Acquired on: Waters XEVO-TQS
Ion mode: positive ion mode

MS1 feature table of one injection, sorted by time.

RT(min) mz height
7.95 178.001 3.3e6
7.97 219.049 5.2e6
7.97 528.441 4.7e6
7.97 132.853 4.5e6
7.97 528.057 3.7e6
7.97 528.249 3.6e6
7.97 88.984 3.2e6
7.99 512.115 4.4e6
7.99 149.312 4.4e6
7.99 97.246 4.2e6
7.99 156.676 3.2e6
8.00 68.938 5.5e6
8.00 557.508 4.9e6
8.00 316.893 4.6e6
8.00 95.196 4.6e6
8.00 69.066 4.5e6
8.00 99.743 4.4e6
8.00 83.348 4.0e6
8.00 317.405 3.9e6
8.00 503.215 3.8e6
8.02 384.829 4.9e6
8.02 284.109 4.1e6
8.02 55.873 4.0e6
8.02 99.167 3.6e6
8.02 157.125 3.4e6
8.04 219.177 5.4e6
8.04 285.133 4.7e6
8.04 94.684 4.5e6
8.04 174.543 4.4e6
8.04 90.841 3.3e6
8.04 140.026 3.3e6
8.05 133.045 5.8e6
8.05 133.173 5.3e6
8.05 218.729 5.0e6
8.05 571.977 4.9e6
8.05 148.735 4.7e6
8.07 512.243 5.7e6
8.07 109.286 4.5e6
8.07 156.996 4.0e6
8.09 68.682 4.7e6
8.09 259.135 4.7e6
8.09 118.892 4.7e6
8.09 81.171 4.6e6
8.09 111.783 4.1e6
8.09 268.420 4.0e6
8.10 118.956 4.5e6
8.10 118.828 4.4e6
8.10 81.042 4.4e6
8.10 306.264 3.6e6
8.14 279.498 5.5e6
8.14 80.914 4.4e6
8.14 166.923 4.0e6
8.14 498.157 3.3e6
8.14 632.479 3.1e6
8.15 69.258 5.1e6
8.15 306.136 4.8e6
8.15 214.695 4.5e6
8.15 118.764 4.0e6
8.17 219.241 4.8e6
8.17 215.079 4.5e6
8.17 259.007 3.8e6
8.17 70.795 3.7e6
8.17 278.538 3.5e6
8.19 512.307 4.9e6
8.19 173.967 4.5e6
8.19 512.179 4.3e6
8.19 528.249 3.7e6
8.19 82.580 3.6e6
8.19 146.942 3.4e6
8.20 69.002 5.3e6
8.20 68.874 4.8e6
8.20 572.810 4.6e6
8.20 97.310 4.5e6
8.20 706.360 4.5e6
8.20 95.196 4.5e6
8.20 385.406 4.3e6
8.20 573.002 4.3e6
8.20 71.244 4.1e6
8.20 557.572 3.7e6
8.22 503.407 5.4e6
8.22 80.850 4.9e6
8.22 632.671 4.6e6
8.22 214.759 4.5e6
8.22 108.773 4.1e6
8.24 94.684 4.8e6
8.24 94.748 4.7e6
8.24 109.350 3.7e6
8.25 148.671 4.9e6
8.25 528.313 4.8e6
8.25 706.552 4.3e6
8.25 512.371 3.9e6
8.25 215.271 3.6e6
8.27 503.215 5.1e6
8.27 706.616 4.9e6
8.27 503.279 4.0e6
8.27 613.080 4.0e6
8.27 148.607 3.8e6
8.29 632.351 5.1e6
8.29 55.745 4.3e6
8.29 528.377 4.3e6
8.29 267.652 4.2e6
8.29 108.837 3.9e6
8.29 613.208 3.9e6
8.29 174.159 3.8e6
8.29 182.676 3.3e6
8.30 219.177 5.0e6
8.30 55.873 4.9e6
8.30 213.734 4.5e6
8.30 384.765 4.4e6
8.30 306.008 3.8e6
8.32 132.981 5.2e6
8.32 706.680 4.4e6
8.32 108.709 4.1e6
8.32 70.987 3.9e6
8.34 118.956 4.7e6
8.34 573.194 4.0e6
8.34 119.276 4.0e6
8.35 55.937 5.8e6
8.35 56.257 5.5e6
8.35 69.066 4.6e6
8.35 96.925 4.5e6
8.35 279.562 4.3e6
8.35 136.888 4.2e6
8.35 638.305 3.8e6
8.35 91.161 3.5e6
8.37 571.913 4.5e6
8.37 179.410 4.3e6
8.37 503.087 4.3e6
8.40 69.194 5.8e6
8.40 503.471 5.5e6
8.40 679.983 5.2e6
8.40 632.415 5.0e6
8.40 179.026 5.0e6
8.40 81.042 4.6e6
8.40 133.109 4.5e6
8.40 218.793 4.5e6
8.40 68.682 4.4e6
8.40 638.241 4.2e6
8.40 512.051 4.0e6
8.40 70.923 3.8e6
8.42 385.342 5.4e6
8.42 385.278 5.4e6
8.42 678.831 4.9e6
8.42 132.789 4.7e6
8.42 95.324 4.4e6
8.42 573.002 4.3e6
8.44 679.727 5.1e6
8.44 97.053 4.7e6
8.44 528.249 4.4e6
8.44 80.722 4.1e6
8.44 557.252 3.7e6
8.45 97.246 4.8e6
8.45 718.460 4.5e6
8.47 96.797 4.7e6
8.47 573.066 4.3e6
8.47 167.243 3.9e6
8.49 385.085 5.1e6
8.49 55.809 4.0e6
8.49 70.795 4.0e6
8.49 80.850 3.8e6
8.51 83.348 4.8e6
8.51 177.169 4.5e6
8.51 206.178 4.4e6
8.52 586.191 4.9e6
8.54 214.759 5.7e6
8.54 384.893 5.7e6
8.54 178.770 5.0e6
8.54 219.113 4.4e6
8.56 528.441 4.8e6
8.56 174.159 4.5e6
8.56 572.938 4.3e6
8.57 56.129 5.7e6
8.57 109.286 5.2e6
8.57 571.913 5.1e6
8.57 120.941 5.1e6
8.57 613.144 4.2e6
8.59 277.641 5.3e6
8.59 632.479 5.1e6
8.61 69.578 5.4e6
8.61 121.134 4.8e6
8.62 503.087 4.7e6
8.62 80.786 4.5e6
8.62 118.764 4.4e6
8.66 146.814 5.4e6
8.66 205.538 4.9e6
8.67 122.863 5.3e6
8.67 214.887 5.3e6
8.71 635.232 5.8e6
8.71 80.914 5.6e6
8.71 219.113 5.5e6
8.71 219.305 5.2e6
8.71 279.498 5.2e6
8.74 586.703 5.8e6
8.74 174.095 5.6e6
8.74 108.901 5.5e6
8.76 635.552 5.8e6
8.76 635.488 5.7e6
8.79 283.981 5.6e6
8.82 144.573 5.4e6
8.87 174.223 5.8e6
8.91 259.071 5.5e6
8.92 173.839 5.8e6
9.19 125.360 5.8e6
9.42 96.925 5.3e6
9.69 604.309 5.8e6
9.71 138.809 5.6e6
